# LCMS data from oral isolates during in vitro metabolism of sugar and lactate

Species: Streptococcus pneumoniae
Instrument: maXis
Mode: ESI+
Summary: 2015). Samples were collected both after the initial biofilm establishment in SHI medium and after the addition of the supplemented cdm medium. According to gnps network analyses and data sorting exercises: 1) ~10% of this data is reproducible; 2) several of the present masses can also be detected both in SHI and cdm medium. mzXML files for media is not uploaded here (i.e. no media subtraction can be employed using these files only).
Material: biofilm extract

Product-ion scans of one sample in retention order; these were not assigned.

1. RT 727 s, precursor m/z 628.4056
- ++++ [>60%]: 628.4089
- ++ [5-25%]: 537.3956, 354.2267, 468.7793, 255.1557, 311.1981, 551.3585, 560.7851, 250.8788, 362.9172, 534.8841, 582.9265, 315.0174, 119.0097, 406.8966, 200.9568, 278.9142, 320.8424, 466.5197, 562.7714, 422.8843, 535.8696, 539.0070, 626.8555, 559.0023, 262.1687, 285.8840, 288.9287

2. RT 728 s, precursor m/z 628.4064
- ++++ [>60%]: 628.4094
- ++ [5-25%]: 432.1307, 177.1130, 354.8938, 388.7998, 474.9399, 565.9314, 625.9308, 270.9810, 435.3181, 135.0029, 294.2085, 239.1629, 150.9311, 166.0838, 210.9903, 489.4137, 576.7730
- + [<5%]: 318.9985, 498.8902, 580.9821, 316.1364, 313.2131, 444.8288, 348.8125, 621.7684, 394.8233, 300.2887

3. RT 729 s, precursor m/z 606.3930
- ++++ [>60%]: 606.3951
- ++ [5-25%]: 200.9482, 603.4291, 604.4182, 158.9621, 387.8622, 134.9982, 494.3084, 262.9147, 504.8510, 603.3853, 467.8143, 297.1137, 384.8539, 603.5677, 415.2491, 476.7935, 301.1410, 503.3094, 537.3400, 456.3319, 405.9094, 489.3606, 599.8753
- + [<5%]: 311.9251, 474.9440, 265.9654, 591.5253

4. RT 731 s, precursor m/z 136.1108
- ++++ [>60%]: 136.1111
- +++ [25-60%]: 121.0878, 134.0950
- ++ [5-25%]: 106.0628, 120.0807, 122.0928, 107.0718
- + [<5%]: 97.0823, 123.0955, 134.0747, 124.0712, 104.0264, 119.0639, 103.0503, 117.0549, 122.9939, 134.1231

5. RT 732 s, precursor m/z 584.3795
- ++++ [>60%]: 584.3825
- ++ [5-25%]: 224.0598, 146.0925, 528.2076, 426.0537
- + [<5%]: 304.2539, 253.1916, 537.8199, 376.3200, 276.1621, 295.0248, 317.2802, 499.3168, 306.8875, 345.1199, 525.9458, 255.0666, 456.1874, 403.8470, 518.9720, 244.9717, 296.8908, 457.1273, 517.1420, 560.1979, 220.2155, 451.7899, 468.8825

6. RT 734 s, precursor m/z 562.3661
- ++++ [>60%]: 562.3666
- ++ [5-25%]: 560.4138, 242.8487, 492.8933
- + [<5%]: 559.4072, 559.4678, 559.8834, 477.8238, 288.9171, 511.1668, 220.9337, 541.3379, 544.9697, 284.2776, 369.8463, 275.9240, 498.7875, 558.5361, 539.9357, 559.5048, 155.0642, 335.1910, 469.8956, 226.9498, 560.5087, 514.3801, 560.5494, 178.1075

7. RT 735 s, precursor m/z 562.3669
- ++++ [>60%]: 562.3640
- ++ [5-25%]: 559.4150, 559.5026, 560.4182, 560.5037, 340.9213, 286.3146, 288.9305, 560.3797, 361.0235, 424.9080, 559.3559, 276.1818, 299.8918, 319.3003, 135.0050, 503.2332, 422.8470, 521.2321, 247.9304
- + [<5%]: 496.8424, 195.9604, 560.5508, 312.1429, 220.9277, 447.7924, 302.0360, 461.6914

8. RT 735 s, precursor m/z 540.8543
- ++++ [>60%]: 540.8580
- ++ [5-25%]: 538.6229, 404.9394, 222.1778, 175.0924, 503.2689, 336.9385, 135.0073, 422.8429, 537.5775, 221.1703, 252.8780, 133.0902, 309.9876, 516.2187, 364.2867, 424.8322, 538.3892, 369.2493, 407.9607, 538.8492, 501.3732, 382.9702, 538.5891, 236.9732, 521.5092, 213.1173, 537.6211

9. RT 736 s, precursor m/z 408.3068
- ++++ [>60%]: 250.1760
- +++ [25-60%]: 221.1725
- ++ [5-25%]: 266.1717, 184.0713, 236.1621, 206.1513, 406.2950, 150.0860, 362.3070, 264.2634, 248.1616, 328.7688, 251.1769, 386.1822, 222.1822, 237.1600, 108.0389, 147.1190, 151.0605, 379.2363, 249.1631, 164.1107, 122.0576, 364.2487, 237.1907, 406.4545, 124.9973, 124.0379

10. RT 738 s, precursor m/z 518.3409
- ++++ [>60%]: 518.3403
- +++ [25-60%]: 516.3891
- ++ [5-25%]: 405.8730, 210.1148, 213.1638, 515.3918, 163.1114, 504.0907, 250.1760, 346.1964, 309.2067, 478.3022, 135.0073, 303.8441, 403.8827, 320.9383, 381.3205, 315.0116, 469.8350, 508.3402, 324.1230, 332.9646, 428.8679
- + [<5%]: 511.4546

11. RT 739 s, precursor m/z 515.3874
- ++++ [>60%]: 515.3865
- +++ [25-60%]: 498.5873, 394.3483, 473.2578, 500.1528, 300.9612, 183.2059, 513.3062, 476.1371, 134.9957, 311.9214, 383.1960, 410.3519, 358.8410
- ++ [5-25%]: 178.9291, 306.2008, 450.8298, 452.9579

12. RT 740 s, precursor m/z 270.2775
- ++++ [>60%]: 270.2780
- ++ [5-25%]: 221.9348, 145.1079, 254.2885, 266.9466, 237.1940, 128.9511, 175.1399, 215.8837, 173.1334
